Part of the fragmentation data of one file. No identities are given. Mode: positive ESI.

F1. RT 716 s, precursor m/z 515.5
mz,intensity
165.1,52
183.2,23
201.0,314
202.0,29
315.3,625
316.3,82
319.3,26
396.4,37
397.2,999
398.4,92

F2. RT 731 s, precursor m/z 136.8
mz,intensity
87.3,31
96.3,32
108.1,28
115.4,97
119.0,999
124.3,201
133.4,131

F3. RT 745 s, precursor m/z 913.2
mz,intensity
508.0,140
811.3,118
850.1,204
854.9,111
893.7,511
894.3,999
895.4,577
896.5,137
897.8,215
900.8,93

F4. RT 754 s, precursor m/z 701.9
mz,intensity
319.2,167
383.2,122
385.2,67
386.2,60
401.2,102
501.4,111
519.3,999
520.3,245
582.3,92
583.4,185

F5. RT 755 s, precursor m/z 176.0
mz,intensity
59.9,400
111.9,26
114.0,33
116.0,333
128.9,42
130.0,238
140.0,26
157.0,999
158.0,603
158.9,135

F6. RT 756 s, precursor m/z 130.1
mz,intensity
60.0,97
69.9,999
71.0,86
72.1,29
83.8,431
86.0,27
88.0,240
111.9,298

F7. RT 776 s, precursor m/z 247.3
mz,intensity
117.9,999
121.1,328
133.0,512
150.0,634
192.1,483
204.2,446
220.2,361
228.0,351
229.2,685
230.1,366

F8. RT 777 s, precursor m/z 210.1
mz,intensity
110.0,435
125.0,70
146.0,70
163.9,137
165.9,281
181.0,633
182.2,153
191.1,89
192.0,999
193.0,109

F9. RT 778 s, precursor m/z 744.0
mz,intensity
319.2,999
320.2,140
401.2,637
425.2,932
426.4,257
519.4,240
543.4,637
544.5,169
625.4,839
626.4,194

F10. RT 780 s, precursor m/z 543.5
mz,intensity
165.1,98
201.1,265
343.4,422
344.4,46
425.3,999
426.3,128
442.4,70
443.4,56

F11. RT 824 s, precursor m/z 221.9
mz,intensity
103.9,999
117.0,164
118.0,141
163.2,230
177.1,293
178.0,139
186.1,103
203.0,651
204.0,242
205.2,108

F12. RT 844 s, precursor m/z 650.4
mz,intensity
325.1,187
477.3,229
489.2,228
507.2,710
508.3,175
574.3,206
589.3,502
603.3,472
631.3,999
632.4,350

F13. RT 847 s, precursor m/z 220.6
mz,intensity
117.0,620
118.0,28
132.9,335
160.0,26
160.9,140
175.1,35
176.0,999
177.1,151
202.0,74
203.0,105

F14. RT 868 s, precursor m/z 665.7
mz,intensity
523.2,999
524.2,262
550.3,223
567.3,219
590.3,311
605.3,808
606.3,230
619.3,495
647.2,784
648.2,227

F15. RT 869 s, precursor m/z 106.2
mz,intensity
59.9,999
61.0,319
87.0,116
87.9,503
89.1,25

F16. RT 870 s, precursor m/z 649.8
mz,intensity
325.1,198
477.2,206
489.2,231
507.2,695
508.3,174
574.2,205
589.3,510
603.3,455
631.3,999
632.3,329

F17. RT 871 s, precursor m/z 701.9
mz,intensity
201.0,54
319.2,214
383.2,171
401.2,119
501.4,121
519.3,999
520.3,190
582.4,72
583.3,150
657.4,50

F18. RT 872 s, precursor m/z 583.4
mz,intensity
183.1,50
201.0,406
368.2,65
381.3,42
382.3,90
383.2,999
385.3,389
386.2,565
387.3,54
401.2,344

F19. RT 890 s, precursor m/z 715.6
mz,intensity
319.3,999
320.3,105
397.3,953
398.3,113
401.2,637
402.2,79
515.4,619
516.4,114
597.3,752
598.3,120

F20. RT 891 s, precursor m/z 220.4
mz,intensity
102.0,65
116.9,563
119.0,185
132.9,360
160.9,161
176.0,999
177.2,115
201.1,144
202.1,110
203.1,51

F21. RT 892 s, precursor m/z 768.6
mz,intensity
568.3,810
569.4,231
649.4,262
650.3,999
651.4,570
667.4,226
668.3,368
750.4,592
751.4,988
752.4,322

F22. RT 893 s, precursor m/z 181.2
mz,intensity
119.0,466
120.0,131
125.0,137
136.0,174
137.1,295
153.1,127
154.1,461
162.0,300
163.0,999
164.0,217

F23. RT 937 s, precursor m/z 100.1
mz,intensity
56.9,138
68.9,323
70.9,289
79.4,71
81.0,174
81.9,616
87.3,999
88.5,128
89.0,74
96.5,671

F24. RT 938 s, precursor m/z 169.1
mz,intensity
85.9,109
94.9,99
124.1,204
126.8,173
139.9,103
147.8,129
151.0,999
151.9,269
156.3,253
156.9,255

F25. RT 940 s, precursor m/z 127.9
mz,intensity
57.8,175
72.0,164
86.0,150
100.0,174
106.8,625
107.4,277
109.0,549
109.9,999
115.5,197
116.2,758

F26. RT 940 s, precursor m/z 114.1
mz,intensity
68.0,126
69.0,109
70.9,60
72.0,84
79.0,408
86.0,278
94.9,253
95.9,999
97.0,257
102.3,73

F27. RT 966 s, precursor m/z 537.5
mz,intensity
368.2,308
396.6,190
421.4,199
480.5,180
493.5,177
518.4,843
519.4,999
520.3,283
521.1,208
524.8,236

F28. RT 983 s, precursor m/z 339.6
mz,intensity
212.1,79
226.2,59
240.2,57
254.2,60
268.2,63
292.1,54
303.2,474
304.3,119
321.2,999
322.2,250

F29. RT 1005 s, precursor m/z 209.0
mz,intensity
83.9,133
125.0,219
140.1,84
153.0,99
164.0,184
166.1,269
181.0,999
189.9,392
191.0,217
192.0,619

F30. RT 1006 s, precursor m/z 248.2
mz,intensity
117.9,999
132.9,640
150.2,943
178.1,559
192.2,621
204.2,628
206.1,428
220.2,663
229.1,420
230.1,640

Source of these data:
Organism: Streptomyces coelicolor
MS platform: LTQ FT
Preparation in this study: nanoDESI-MS directly from colonies on agar; polar and non-polar extraction solvents; LTQ FT instrument.
Sample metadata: method: nanoDESI-MS non-polar; treatment: untreated control; time: day 3; material: colony on agar
Study: Streptomyces coelicolor vs. bacterial signaling molecules
Repository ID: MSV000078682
